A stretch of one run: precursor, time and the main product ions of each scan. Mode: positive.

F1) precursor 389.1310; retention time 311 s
	107.9657 = 543
	114.0935 = 369
	149.0236 = 520
	249.1254 = 548
	290.1824 = 632
	301.1420 = 1000
	302.1453 = 367
	305.1016 = 484
	307.1694 = 766
	308.1817 = 748
	308.1986 = 687
	349.1715 = 339
	359.1603 = 352
	389.1269 = 365

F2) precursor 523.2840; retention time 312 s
	149.0260 = 1000
	161.1368 = 467
	193.0557 = 552
	209.0988 = 552
	210.1543 = 638
	222.1189 = 610
	237.1006 = 629
	244.0737 = 515
	258.1287 = 571
	334.1265 = 715
	337.1776 = 543
	394.2329 = 524
	424.1645 = 724
	506.1337 = 752

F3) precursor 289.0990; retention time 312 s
	59.0504 = 91
	115.0495 = 137
	115.0586 = 270
	116.0253 = 82
	117.0707 = 1000
	123.0995 = 402
	126.1350 = 92
	133.1124 = 94
	141.0706 = 121
	143.0828 = 92
	155.0407 = 110
	162.0500 = 79
	168.0909 = 99
	231.0948 = 109

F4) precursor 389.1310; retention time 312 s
	98.0996 = 245
	107.9665 = 334
	149.0243 = 840
	193.0478 = 249
	204.9816 = 864
	249.1263 = 545
	261.1451 = 475
	305.1077 = 443
	307.1682 = 493
	308.1841 = 1000
	327.0846 = 259
	331.1302 = 308
	343.1780 = 310
	371.1434 = 467

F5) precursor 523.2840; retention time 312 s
	204.1469 = 398
	207.0679 = 1000
	251.0941 = 426
	282.2050 = 592
	293.9918 = 426
	297.3003 = 398
	398.1712 = 472
	405.2237 = 426
	423.0828 = 472
	455.0635 = 408
	465.2075 = 982
	482.2963 = 417
	505.2464 = 691
	506.1668 = 417

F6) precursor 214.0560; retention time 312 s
	79.9901 = 151
	86.0063 = 135
	92.0527 = 288
	93.9868 = 323
	108.0424 = 107
	115.0211 = 167
	117.0702 = 307
	136.0387 = 580
	167.0719 = 94
	168.0739 = 259
	168.0825 = 1000
	169.0897 = 165
	170.0946 = 435
	170.1035 = 483

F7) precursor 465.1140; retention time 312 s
	149.0253 = 104
	193.0475 = 89
	193.0596 = 78
	207.0629 = 57
	207.0697 = 109
	215.0591 = 55
	229.0543 = 81
	251.0921 = 1000
	252.0965 = 96
	265.1147 = 50
	361.0892 = 52

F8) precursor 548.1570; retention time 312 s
	74.0638 = 179
	102.0553 = 901
	112.0756 = 130
	128.0695 = 135
	130.0888 = 106
	148.0933 = 286
	148.1005 = 562
	149.0275 = 136
	158.0812 = 626
	176.0923 = 1000
	207.0603 = 195
	207.0710 = 241
	502.1693 = 518
	503.1782 = 262

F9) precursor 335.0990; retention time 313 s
	112.1120 = 177
	115.0732 = 867
	115.0799 = 1000
	119.0481 = 214
	141.0888 = 192
	149.0197 = 548
	149.0275 = 514
	150.0277 = 254
	221.0529 = 868
	221.0605 = 280
	247.1401 = 404
	253.0953 = 222
	254.1234 = 444
	290.1752 = 182

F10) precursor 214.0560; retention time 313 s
	79.9913 = 331
	87.0086 = 130
	92.0457 = 168
	92.0519 = 126
	93.9901 = 200
	115.0566 = 165
	136.0387 = 198
	145.0180 = 262
	168.0815 = 1000
	170.0949 = 266
	170.1048 = 293
	189.0042 = 132
	196.0798 = 189
	204.9785 = 127

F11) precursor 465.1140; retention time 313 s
	112.1141 = 55
	149.0302 = 88
	193.0518 = 120
	207.0666 = 68
	215.0519 = 64
	229.0504 = 48
	251.0923 = 1000
	252.0963 = 88
	265.1093 = 69
	361.0884 = 100

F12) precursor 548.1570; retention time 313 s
	102.0560 = 1000
	128.0706 = 209
	130.0848 = 124
	130.0931 = 83
	140.0718 = 102
	148.0979 = 838
	158.0823 = 764
	176.0853 = 187
	176.0932 = 769
	207.0658 = 284
	207.0777 = 148
	355.0785 = 126
	502.1720 = 589
	503.1783 = 94

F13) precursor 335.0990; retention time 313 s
	115.0762 = 1000
	116.0725 = 55
	141.0897 = 56
	149.0220 = 254
	149.0314 = 125
	189.0054 = 63
	221.0545 = 196
	221.0672 = 81
	237.0057 = 60
	247.1320 = 103
	248.1448 = 73
	253.1556 = 62
	254.1034 = 59
	254.1143 = 89

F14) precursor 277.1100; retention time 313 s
	95.0680 = 584
	105.0346 = 615
	107.0489 = 800
	133.0946 = 631
	147.0076 = 584
	150.0534 = 873
	150.0625 = 931
	151.0521 = 584
	168.1401 = 1000
	190.1234 = 631
	201.0501 = 765
	206.1529 = 631
	232.1306 = 631
	249.1035 = 600

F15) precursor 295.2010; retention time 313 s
	55.0572 = 57
	83.0861 = 396
	90.0574 = 60
	105.0696 = 77
	112.1179 = 113
	114.0556 = 53
	131.0821 = 219
	167.1066 = 64
	170.1079 = 63
	196.0886 = 110
	213.1606 = 632
	214.0888 = 1000
	224.1382 = 66
	277.1779 = 82

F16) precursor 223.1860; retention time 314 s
	59.0592 = 61
	60.0568 = 63
	83.0858 = 198
	83.0927 = 143
	91.0532 = 50
	93.9897 = 114
	97.9669 = 46
	119.0918 = 77
	122.0682 = 43
	141.1391 = 1000
	142.1319 = 193
	142.1413 = 275
	147.0118 = 102
	149.0206 = 43

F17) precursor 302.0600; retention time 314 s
	144.0436 = 143
	148.9725 = 147
	160.0445 = 258
	175.1244 = 579
	176.9623 = 235
	187.1287 = 137
	193.1267 = 152
	204.9807 = 418
	219.1473 = 338
	219.1576 = 350
	220.1377 = 159
	220.1568 = 1000
	220.9552 = 589
	221.1317 = 225

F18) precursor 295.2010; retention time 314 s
	83.0837 = 374
	83.0892 = 235
	131.0812 = 250
	131.0884 = 115
	193.0165 = 100
	195.1055 = 92
	196.1292 = 104
	212.1289 = 136
	213.1112 = 163
	213.1598 = 267
	214.0887 = 1000
	214.1318 = 208
	220.1373 = 145
	237.0007 = 160

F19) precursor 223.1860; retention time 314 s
	59.0612 = 90
	79.0623 = 43
	81.0670 = 42
	83.0869 = 231
	86.0603 = 44
	97.9687 = 191
	100.1146 = 208
	125.1187 = 72
	141.1383 = 1000
	142.1300 = 52
	142.1419 = 133
	149.0225 = 40

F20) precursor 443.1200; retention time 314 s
	149.0224 = 1000
	149.0329 = 343
	167.0343 = 460
	204.9809 = 432
	207.0696 = 686
	208.0692 = 230
	229.0412 = 232
	229.0479 = 635
	235.0413 = 783
	235.1158 = 310
	251.1068 = 273
	265.1109 = 442
	353.0045 = 292
	367.0434 = 353

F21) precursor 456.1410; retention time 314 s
	112.1137 = 143
	149.0180 = 199
	149.0252 = 305
	150.0313 = 50
	168.0288 = 107
	207.0658 = 1000
	208.0646 = 124
	250.1042 = 129
	250.1149 = 113
	298.0486 = 60
	356.0786 = 198
	357.2144 = 47
	374.0815 = 56
	428.2190 = 65

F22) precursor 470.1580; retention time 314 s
	133.0911 = 163
	149.0249 = 608
	202.1200 = 128
	204.9885 = 111
	207.0592 = 149
	207.0695 = 655
	211.0753 = 566
	229.0875 = 1000
	230.0922 = 110
	243.9981 = 100
	269.1253 = 102
	287.1259 = 323
	288.1369 = 100
	348.1613 = 110

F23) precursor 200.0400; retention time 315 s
	127.0534 = 304
	127.0598 = 107
	128.0505 = 224
	154.0656 = 1000
	155.0692 = 77

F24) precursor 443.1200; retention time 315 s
	121.0403 = 165
	149.0268 = 534
	204.9852 = 167
	207.0681 = 479
	219.0239 = 434
	229.0483 = 1000
	237.0380 = 413
	265.1064 = 290
	269.0425 = 631
	319.0445 = 189
	323.0526 = 181
	361.1328 = 206
	367.0452 = 409
	425.2601 = 394

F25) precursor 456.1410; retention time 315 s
	112.1185 = 162
	116.0694 = 146
	130.0869 = 127
	149.0255 = 774
	150.0246 = 167
	168.0296 = 170
	207.0657 = 1000
	208.0628 = 188
	212.1285 = 136
	250.1031 = 140
	356.0789 = 173
	375.1609 = 146
	428.2285 = 144
	438.2940 = 225

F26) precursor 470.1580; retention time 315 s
	112.1122 = 93
	114.0911 = 89
	149.0258 = 720
	193.0693 = 129
	207.0649 = 637
	211.0776 = 612
	228.1044 = 112
	229.0855 = 1000
	230.0949 = 123
	246.1150 = 120
	269.1219 = 174
	287.1278 = 452
	417.1584 = 93
	452.1676 = 87

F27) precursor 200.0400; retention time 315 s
	103.0568 = 67
	127.0529 = 377
	127.0602 = 155
	128.0491 = 214
	128.0577 = 84
	154.0655 = 1000
	155.0672 = 68
	156.0790 = 69

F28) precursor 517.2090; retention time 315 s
	171.0060 = 707
	172.0078 = 51
	270.1107 = 1000
	271.1151 = 87
	517.2082 = 104

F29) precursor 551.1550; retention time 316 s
	112.1105 = 491
	123.0844 = 457
	149.0223 = 422
	166.0902 = 371
	207.0672 = 1000
	265.1117 = 534
	305.1413 = 397
	307.7413 = 448
	348.1515 = 534
	395.0187 = 621
	452.1872 = 379
	506.2807 = 595
	516.2742 = 785
	529.7857 = 802

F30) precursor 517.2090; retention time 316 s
	171.0056 = 599
	207.0662 = 61
	270.1119 = 1000
	271.1095 = 103
	271.1225 = 63

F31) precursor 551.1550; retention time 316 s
	100.1158 = 602
	112.1096 = 615
	165.1419 = 602
	178.0944 = 831
	207.0655 = 706
	229.0501 = 506
	229.0588 = 723
	305.1444 = 590
	336.2364 = 639
	475.2063 = 723
	497.2136 = 1000
	516.2812 = 879
	526.0291 = 482
	534.3052 = 554

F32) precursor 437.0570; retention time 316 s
	112.1104 = 930
	112.1213 = 503
	149.0275 = 746
	157.0450 = 500
	207.0650 = 443
	254.2081 = 491
	274.9756 = 447
	299.1905 = 1000
	299.2022 = 485
	300.1031 = 789
	315.0627 = 526
	316.0859 = 447
	337.1490 = 526
	349.2048 = 509

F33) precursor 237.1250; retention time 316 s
	81.0476 = 203
	81.0756 = 82
	98.0209 = 155
	109.0773 = 1000
	118.0783 = 80
	119.0911 = 135
	121.0720 = 85
	135.0869 = 90
	137.0704 = 982
	150.0940 = 95
	155.0869 = 75
	156.0701 = 100
	159.0819 = 85
	165.0673 = 105

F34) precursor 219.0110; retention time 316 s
	77.0371 = 154
	91.0622 = 122
	93.9881 = 232
	105.0317 = 427
	105.0378 = 1000
	106.0735 = 276
	115.0552 = 317
	116.0065 = 177
	131.0861 = 211
	133.0637 = 203
	133.0693 = 679
	133.1011 = 115
	161.1224 = 120
	201.0449 = 120

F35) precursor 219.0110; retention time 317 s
	77.0368 = 123
	105.0334 = 1000
	106.0373 = 183
	106.0422 = 105
	106.0676 = 105
	115.0550 = 173
	115.0631 = 169
	117.0671 = 127
	117.0788 = 125
	118.0526 = 101
	131.0746 = 103
	131.0908 = 131
	133.0649 = 380
	161.0599 = 275

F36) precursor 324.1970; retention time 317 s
	165.1390 = 357
	261.2326 = 1000
	262.2353 = 121
	262.2480 = 42
	277.2271 = 266
	278.2325 = 55

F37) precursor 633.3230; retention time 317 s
	103.0386 = 772
	112.1140 = 386
	133.0853 = 1000
	143.1114 = 417
	177.1135 = 847
	177.1219 = 347
	207.0672 = 315
	319.0817 = 606
	358.9499 = 599
	361.0241 = 354
	535.1234 = 370
	623.8307 = 331

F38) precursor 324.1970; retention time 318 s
	165.1387 = 366
	247.2194 = 44
	261.2327 = 1000
	262.2368 = 121
	277.2290 = 221
	278.2340 = 72

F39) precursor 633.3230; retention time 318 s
	133.0890 = 1000
	143.1109 = 745

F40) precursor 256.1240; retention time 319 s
	98.0249 = 1000
	99.0051 = 93
	99.0302 = 85
	107.0848 = 72
	116.0343 = 693
	129.0328 = 71
	136.1188 = 120
	142.0614 = 158
	142.0675 = 336
	144.0890 = 86
	149.0222 = 77
	155.0614 = 117
	185.1212 = 92
	195.8798 = 97

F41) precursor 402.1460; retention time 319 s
	149.0198 = 229
	207.0590 = 70
	207.0710 = 98
	229.0526 = 118
	265.1071 = 72
	302.0806 = 793
	302.0994 = 249
	303.1353 = 76
	303.1939 = 95
	320.0924 = 1000
	321.0904 = 90
	384.3100 = 112
	385.1552 = 65
	385.1844 = 85

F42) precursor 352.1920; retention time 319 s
	112.1161 = 83
	165.1346 = 164
	165.1417 = 208
	224.1492 = 43
	253.1062 = 96
	261.2330 = 1000
	262.2383 = 258
	271.1299 = 64
	295.1512 = 64
	305.2242 = 407
	306.2173 = 42
	306.2315 = 148
	335.1909 = 54
	352.1887 = 97

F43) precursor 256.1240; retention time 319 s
	70.0271 = 143
	98.0239 = 659
	98.0295 = 221
	99.0055 = 83
	99.0124 = 91
	101.1215 = 81
	114.1015 = 99
	115.0585 = 93
	116.0349 = 1000
	117.0391 = 152
	131.9793 = 108
	176.0652 = 147
	181.0666 = 96
	238.1670 = 74

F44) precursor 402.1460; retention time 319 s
	149.0241 = 1000
	207.0659 = 326
	229.0500 = 519
	302.0836 = 802
	303.1342 = 338
	304.1439 = 342
	320.0939 = 836
	320.1125 = 487
	320.1398 = 404
	321.1047 = 257
	321.1466 = 272
	384.2668 = 252
	384.2899 = 378
	385.1728 = 445

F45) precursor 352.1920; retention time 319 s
	165.0967 = 154
	165.1391 = 351
	166.1414 = 115
	216.0638 = 92
	224.1599 = 115
	251.1416 = 120
	261.2328 = 1000
	262.2310 = 178
	262.2425 = 126
	294.2236 = 144
	305.2150 = 206
	305.2291 = 271
	306.2274 = 89
	334.1966 = 133

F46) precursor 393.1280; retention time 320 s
	173.0462 = 124
	215.0513 = 376
	231.0923 = 146
	273.0928 = 1000
	277.1412 = 117
	289.1279 = 256
	289.1412 = 133
	305.1728 = 150
	333.1381 = 115
	335.1112 = 580
	335.1811 = 197
	336.1310 = 182
	347.1754 = 287
	353.1689 = 136

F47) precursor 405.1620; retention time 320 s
	112.1117 = 706
	149.0239 = 373
	149.0320 = 350
	193.0514 = 606
	207.0615 = 570
	216.9984 = 429
	317.1709 = 401
	347.1467 = 418
	350.3541 = 407
	362.1566 = 345
	365.1580 = 803
	365.2104 = 514
	387.1483 = 395
	387.1803 = 1000

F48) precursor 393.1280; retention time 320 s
	112.1100 = 200
	149.0223 = 129
	173.0471 = 114
	215.0555 = 515
	215.0684 = 97
	248.0793 = 100
	273.0986 = 1000
	287.1223 = 107
	289.1080 = 277
	289.1308 = 237
	305.1717 = 186
	335.1104 = 167
	347.1726 = 144
	348.1829 = 94

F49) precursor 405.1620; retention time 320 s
	112.1152 = 475
	149.0240 = 835
	188.0751 = 411
	194.0482 = 340
	205.1034 = 398
	207.0654 = 495
	266.1125 = 642
	323.1973 = 379
	343.1988 = 411
	347.1354 = 341
	347.1512 = 719
	365.1619 = 508
	387.1833 = 861
	405.1588 = 1000

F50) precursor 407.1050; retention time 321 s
	80.0491 = 546
	112.1124 = 549
	151.0897 = 841
	187.0957 = 243
	192.0997 = 276
	193.0499 = 309
	207.0691 = 658
	225.1239 = 231
	233.1685 = 334
	251.1594 = 224
	305.1714 = 274
	325.2097 = 1000
	325.2228 = 671
	326.2121 = 370

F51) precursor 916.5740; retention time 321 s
	89.0552 = 42
	131.0682 = 51
	133.0824 = 68
	133.0914 = 47
	177.1135 = 142
	353.2245 = 94
	397.2383 = 41
	441.2704 = 52
	485.3026 = 65
	884.4590 = 40
	899.5502 = 360
	900.2652 = 89
	900.5505 = 225
	916.5706 = 1000

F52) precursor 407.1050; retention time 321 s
	112.1107 = 148
	126.1273 = 106
	149.0271 = 143
	151.0877 = 172
	207.0712 = 259
	225.1261 = 201
	233.1589 = 154
	303.1293 = 109
	307.2095 = 109
	325.2138 = 1000
	326.1480 = 357
	326.2249 = 178
	347.1288 = 120
	349.1577 = 159

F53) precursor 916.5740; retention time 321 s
	89.0626 = 77
	133.0883 = 211
	177.1143 = 53
	265.1631 = 135
	353.2233 = 65
	441.2834 = 55
	472.1689 = 63
	705.4317 = 51
	757.2122 = 70
	871.4762 = 52
	899.3021 = 48
	899.5513 = 386
	900.5500 = 190
	916.5698 = 1000

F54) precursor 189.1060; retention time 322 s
	89.0446 = 157
	91.0548 = 159
	97.0749 = 86
	119.0946 = 118
	121.0870 = 81
	128.0626 = 125
	129.0799 = 163
	135.0887 = 95
	147.0861 = 114
	147.0939 = 156
	159.0894 = 84
	161.1045 = 1000
	161.1165 = 281
	162.1078 = 119

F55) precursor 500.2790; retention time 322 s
	121.0262 = 324
	139.0730 = 251
	201.1115 = 1000
	201.1200 = 894
	201.1311 = 472
	219.0314 = 430
	245.1326 = 420
	265.1104 = 313
	295.0820 = 265
	344.2606 = 262
	405.2218 = 269
	426.3431 = 293
	443.1068 = 245
	456.2064 = 234

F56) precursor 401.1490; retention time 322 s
	87.0505 = 248
	112.1164 = 568
	238.0848 = 357
	287.1288 = 238
	302.1962 = 274
	319.0555 = 274
	320.0880 = 352
	320.1060 = 295
	320.1796 = 305
	343.1692 = 973
	347.1285 = 253
	361.1261 = 295
	384.1595 = 719
	401.1457 = 1000

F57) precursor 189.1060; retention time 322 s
	119.0772 = 81
	120.0946 = 95
	128.0609 = 174
	129.0717 = 126
	131.0875 = 122
	132.0760 = 114
	133.0748 = 108
	135.0914 = 81
	141.0806 = 318
	146.0864 = 95
	147.0885 = 221
	147.0999 = 134
	161.1081 = 1000
	162.1147 = 79

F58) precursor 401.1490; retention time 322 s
	86.1019 = 372
	100.1162 = 420
	112.1120 = 743
	184.0819 = 312
	221.0688 = 461
	226.1143 = 396
	302.0981 = 372
	320.0912 = 860
	320.1056 = 387
	320.1240 = 620
	343.1710 = 1000
	357.1602 = 515
	383.1580 = 384
	401.1473 = 416

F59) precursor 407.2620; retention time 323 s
	112.1143 = 144
	112.1229 = 57
	128.0736 = 56
	149.0235 = 108
	151.0876 = 513
	211.1326 = 60
	225.1254 = 148
	233.1672 = 246
	243.1311 = 77
	252.2046 = 88
	305.1705 = 57
	325.2096 = 1000
	325.2238 = 519
	326.2189 = 63

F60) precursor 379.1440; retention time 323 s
	105.0427 = 672
	114.0937 = 730
	149.0264 = 1000
	168.0150 = 547
	252.1017 = 663
	252.1366 = 547
	262.0654 = 788
	280.1063 = 531
	280.1397 = 522
	281.1542 = 812
	289.1561 = 539
	298.1484 = 871
	339.0995 = 904
	361.1922 = 564

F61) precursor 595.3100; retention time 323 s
	207.0652 = 1000
	265.1121 = 617
	341.8036 = 657
	381.1137 = 559
	395.1923 = 480
	415.1693 = 687
	421.1125 = 418
	479.1545 = 696
	533.7289 = 490
	537.1345 = 431
	537.1721 = 412
	552.2700 = 412
	577.2814 = 931
	578.2355 = 594

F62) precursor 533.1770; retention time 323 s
	104.0717 = 316
	207.0685 = 189
	207.0762 = 190
	265.1088 = 403
	270.8209 = 132
	310.1166 = 163
	313.1212 = 143
	434.2146 = 158
	457.1496 = 250
	475.1628 = 1000
	476.1650 = 193
	498.7989 = 209
	515.1795 = 140
	515.3124 = 160

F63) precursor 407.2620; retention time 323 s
	96.0951 = 119
	149.0260 = 140
	151.0878 = 346
	207.0721 = 158
	225.1233 = 132
	233.1681 = 225
	243.1339 = 124
	265.1057 = 89
	319.1797 = 108
	325.2133 = 1000
	325.2249 = 445
	326.2254 = 92
	349.1552 = 127
	389.1928 = 103

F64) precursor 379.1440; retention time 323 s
	112.1103 = 560
	123.0498 = 496
	132.0800 = 696
	149.0236 = 640
	149.0307 = 580
	201.1540 = 1000
	207.1049 = 519
	214.1630 = 814
	223.0605 = 768
	245.0998 = 696
	252.1066 = 800
	278.1475 = 624
	279.2141 = 648
	361.1568 = 816

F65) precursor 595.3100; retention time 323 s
	81.0595 = 381
	104.1079 = 407
	112.1235 = 672
	149.0224 = 372
	222.1033 = 363
	229.0488 = 381
	277.0794 = 442
	298.7251 = 363
	352.0946 = 478
	364.0771 = 1000
	373.1340 = 522
	409.1541 = 442
	464.1821 = 858
	577.2548 = 425

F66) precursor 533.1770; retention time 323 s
	104.0711 = 602
	126.1023 = 519
	207.0587 = 749
	207.0685 = 785
	211.1647 = 668
	265.1086 = 1000
	327.1891 = 561
	434.2294 = 891
	435.3406 = 684
	458.2270 = 470
	475.1469 = 918
	475.1611 = 735
	476.1636 = 587
	516.1931 = 709

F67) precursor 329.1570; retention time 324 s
	147.0533 = 164
	148.9899 = 151
	165.0270 = 1000
	185.1059 = 138
	213.0983 = 178
	228.1179 = 129
	229.1326 = 221
	232.1139 = 578
	247.1026 = 932
	247.1144 = 228
	247.1750 = 176
	248.1725 = 148
	255.1356 = 377
	269.1497 = 124

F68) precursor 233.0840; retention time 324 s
	69.0445 = 708
	91.0602 = 272
	103.0589 = 222
	107.0505 = 243
	109.0583 = 81
	110.9759 = 83
	141.0710 = 89
	141.0767 = 81
	151.1238 = 1000
	153.0670 = 87
	156.0846 = 156
	160.1192 = 120
	203.0749 = 91
	219.1271 = 150

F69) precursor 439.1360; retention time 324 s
	99.0083 = 471
	112.1120 = 199
	149.0218 = 439
	149.0309 = 321
	157.0500 = 1000
	158.0516 = 90
	189.0550 = 262
	207.0655 = 737
	247.0942 = 78
	255.0650 = 98
	256.2248 = 71
	265.1058 = 362
	277.0714 = 72
	358.1332 = 81

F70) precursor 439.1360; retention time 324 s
	99.0121 = 480
	112.1114 = 385
	149.0245 = 929
	157.0463 = 408
	157.0525 = 1000
	189.0558 = 360
	207.0656 = 805
	207.0777 = 129
	247.0987 = 181
	255.0691 = 168
	265.1017 = 191
	265.1148 = 137
	265.1296 = 140
	421.1889 = 121

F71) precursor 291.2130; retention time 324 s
	107.0931 = 45
	109.0752 = 211
	109.0827 = 96
	127.0521 = 148
	127.0873 = 614
	127.0973 = 91
	136.0824 = 46
	159.1234 = 42
	191.1560 = 540
	192.0697 = 41
	209.1223 = 65
	209.1296 = 148
	209.1661 = 1000

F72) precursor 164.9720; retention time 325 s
	78.0428 = 98
	83.0619 = 1000
	83.0883 = 102
	84.0219 = 146
	91.0222 = 106
	93.0738 = 81
	113.0438 = 126
	115.0545 = 191
	120.0886 = 191
	132.0358 = 89
	139.0566 = 207
	140.0490 = 81
	148.0764 = 106
	163.0550 = 98

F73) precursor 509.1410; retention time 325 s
	100.1134 = 147
	112.1121 = 303
	113.1164 = 209
	149.0252 = 260
	167.1245 = 140
	199.0575 = 251
	207.0696 = 351
	265.1088 = 1000
	295.1159 = 256
	309.7395 = 223
	369.2613 = 140
	405.1139 = 351
	451.1354 = 249
	465.1377 = 256

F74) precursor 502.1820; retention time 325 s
	149.0216 = 215
	149.0297 = 114
	157.0518 = 147
	204.9854 = 107
	207.0655 = 358
	265.1079 = 826
	302.9919 = 140
	305.0903 = 174
	305.1024 = 185
	347.1079 = 106
	403.0869 = 352
	403.1044 = 1000
	404.1037 = 278
	420.1542 = 126

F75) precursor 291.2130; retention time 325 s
	97.0675 = 45
	109.0715 = 61
	109.0779 = 140
	127.0489 = 161
	127.0573 = 140
	127.0874 = 720
	128.0877 = 41
	128.0941 = 79
	191.1536 = 534
	209.1289 = 92
	209.1662 = 1000
	210.1750 = 73
	274.2163 = 46
	274.2360 = 60

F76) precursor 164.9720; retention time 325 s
	53.0407 = 126
	79.0640 = 132
	83.0585 = 1000
	83.0649 = 761
	84.0632 = 137
	91.0176 = 226
	93.0153 = 126
	93.0709 = 126
	95.0518 = 163
	115.0581 = 279
	122.0753 = 176
	123.0782 = 126
	139.0576 = 143
	149.0689 = 332

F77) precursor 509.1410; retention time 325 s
	99.0443 = 95
	109.1060 = 76
	149.0245 = 185
	207.0622 = 167
	237.0828 = 85
	265.1110 = 1000
	266.1055 = 106
	295.1317 = 207
	321.1659 = 103
	405.1081 = 159
	405.1260 = 121
	427.1989 = 81
	451.1194 = 217
	491.2392 = 141

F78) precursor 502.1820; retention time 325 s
	149.0235 = 90
	207.0668 = 156
	265.1088 = 797
	265.1241 = 133
	266.1097 = 106
	275.1263 = 77
	305.0974 = 182
	347.1136 = 246
	361.0291 = 185
	391.2522 = 128
	403.1015 = 1000
	404.1043 = 131
	445.2012 = 117
	479.7639 = 80

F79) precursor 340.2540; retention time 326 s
	110.0626 = 168
	112.1106 = 146
	161.1344 = 134
	187.1432 = 133
	194.1896 = 118
	205.1580 = 158
	222.1689 = 120
	222.1891 = 1000
	223.1864 = 207
	240.1933 = 495
	295.1328 = 168
	304.2616 = 348
	304.2814 = 195
	322.2724 = 600

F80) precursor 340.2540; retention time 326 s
	105.0680 = 190
	107.0903 = 181
	110.0592 = 332
	112.1126 = 449
	149.0236 = 226
	177.1639 = 161
	204.1761 = 181
	215.0537 = 168
	222.1864 = 1000
	227.0902 = 243
	240.2025 = 217
	304.2087 = 160
	304.2692 = 421
	322.2693 = 534

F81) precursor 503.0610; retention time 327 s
	121.0356 = 148
	149.0225 = 540
	149.0304 = 553
	157.0507 = 330
	204.9784 = 191
	207.0635 = 738
	265.1073 = 572
	266.1110 = 152
	302.9779 = 169
	361.0093 = 266
	361.0263 = 1000
	403.1126 = 138
	404.1176 = 206
	473.7767 = 154

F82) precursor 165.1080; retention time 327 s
	77.0431 = 93
	83.0621 = 1000
	84.0671 = 62
	105.0742 = 58
	119.0273 = 59
	124.9751 = 50
	135.0860 = 40
	146.0705 = 75
	148.1090 = 52

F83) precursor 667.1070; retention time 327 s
	149.0246 = 113
	157.0562 = 56
	207.0664 = 357
	210.1574 = 45
	345.0580 = 1000
	346.0543 = 139
	346.0709 = 69
	501.0969 = 119
	551.1071 = 103
	552.1281 = 97
	569.1323 = 51
	621.9106 = 45
	650.2747 = 46
	667.1097 = 314

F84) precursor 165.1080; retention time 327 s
	83.0612 = 1000
	83.0905 = 123
	84.0623 = 52
	91.0559 = 81
	95.0644 = 77
	148.0793 = 54

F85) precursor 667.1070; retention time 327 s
	149.0280 = 98
	157.0489 = 95
	207.0695 = 494
	345.0580 = 1000
	346.0434 = 76
	346.0681 = 91
	403.0924 = 101
	411.0161 = 75
	511.0814 = 161
	513.3713 = 80
	531.1885 = 106
	551.1165 = 103
	552.1396 = 72
	667.1110 = 260

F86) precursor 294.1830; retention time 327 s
	91.0548 = 59
	123.0914 = 82
	138.1280 = 73
	149.0242 = 73
	151.1222 = 1000
	152.1264 = 93
	166.1476 = 997
	167.1438 = 79
	212.1374 = 63
	235.1322 = 55
	247.2170 = 868
	248.2094 = 74
	248.2197 = 285
	248.2303 = 119

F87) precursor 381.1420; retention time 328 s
	112.1130 = 164
	146.9799 = 269
	146.9903 = 281
	149.0238 = 221
	157.0875 = 1000
	237.0451 = 111
	237.0552 = 189
	263.0677 = 91
	265.0851 = 89
	281.0800 = 454
	300.1552 = 171
	323.1411 = 91
	337.1451 = 169
	363.1858 = 112

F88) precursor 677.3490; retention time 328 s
	177.1157 = 1000
	214.1254 = 349
	335.1495 = 368
	345.1137 = 651
	361.1790 = 302
	369.2321 = 349
	412.1710 = 321
	423.1158 = 302
	580.4518 = 727
	592.2606 = 396
	668.7814 = 321

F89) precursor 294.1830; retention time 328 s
	105.0635 = 60
	112.1109 = 57
	123.0884 = 120
	131.0458 = 72
	133.0708 = 58
	151.1216 = 934
	164.1462 = 63
	166.1481 = 1000
	167.1528 = 59
	193.0557 = 63
	236.1350 = 60
	247.2191 = 808
	248.2199 = 88
	249.2301 = 87

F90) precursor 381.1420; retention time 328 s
	112.1125 = 538
	146.9818 = 791
	149.0256 = 250
	157.0838 = 1000
	164.9926 = 145
	219.0429 = 228
	237.0504 = 183
	247.0746 = 165
	263.0620 = 176
	263.0743 = 140
	281.0732 = 440
	281.0853 = 160
	323.1426 = 154
	337.1363 = 138

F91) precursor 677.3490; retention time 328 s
	113.1209 = 405
	133.0352 = 345
	177.1223 = 724
	265.1125 = 655
	391.1774 = 353
	439.2406 = 336
	441.1367 = 414
	495.6940 = 1000
	513.1540 = 310
	524.0023 = 371
	525.2083 = 336
	549.0311 = 491
	560.2242 = 509
	661.2818 = 345

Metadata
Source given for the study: cover crops
Preparation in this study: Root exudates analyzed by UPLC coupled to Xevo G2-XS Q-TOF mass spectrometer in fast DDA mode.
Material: root exudate
Project: CoverCrop RootExudates LCMS/MS DDA
